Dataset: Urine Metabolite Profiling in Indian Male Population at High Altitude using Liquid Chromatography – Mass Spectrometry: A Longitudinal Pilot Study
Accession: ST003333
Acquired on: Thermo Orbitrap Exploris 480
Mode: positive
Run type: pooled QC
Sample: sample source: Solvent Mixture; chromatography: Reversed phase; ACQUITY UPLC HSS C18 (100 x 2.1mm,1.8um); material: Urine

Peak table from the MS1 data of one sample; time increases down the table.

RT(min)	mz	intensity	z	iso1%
1.47	285.1020	3.5e6	-	-
1.47	158.0926	2.9e6	-	-
1.47	220.0819	2.1e6	-	-
1.49	227.1757	1.8e7	-	-
1.49	136.0759	1.2e7	-	-
1.49	112.0870	8.7e6	-	-
1.49	145.0497	6.0e6	-	-
1.49	252.0904	4.8e6	1	12
1.49	283.1405	4.2e6	1	14
1.49	175.1210	2.5e6	-	-
1.49	192.0692	2.4e6	-	-
1.49	272.1132	2.0e6	-	-
1.51	199.0829	9.8e6	-	-
1.51	156.0658	7.2e6	1	8
1.51	263.1143	4.5e6	-	-
1.51	152.0569	2.8e6	-	-
1.51	154.0865	2.7e6	-	-
1.51	190.0172	2.5e6	-	-
1.51	174.1282	2.5e6	-	-
1.51	358.1615	2.4e6	-	-
1.51	174.1189	2.2e6	-	-
1.52	261.0986	1.8e7	1	13
1.52	238.1554	1.4e7	1	12
1.52	171.0879	1.0e7	-	-
1.52	115.0697	8.5e6	-	-
1.52	191.1029	2.5e6	-	-
1.52	322.0855	2.3e6	-	-
1.54	237.0874	1.6e7	1	11
1.54	169.1338	1.4e7	1	12
1.54	341.0842	3.4e6	-	-
1.54	347.1931	2.7e6	-	-
1.54	190.1077	2.1e6	-	-
1.55	266.0697	8.1e6	1	11
1.55	174.0552	6.5e6	-	-
1.55	259.0751	2.4e6	-	-
1.55	146.0602	2.3e6	-	-
1.57	227.1394	7.9e6	1	11
1.57	246.0976	3.4e6	-	-
1.57	448.1571	2.7e6	1	21
1.59	195.0767	9.7e6	1	8
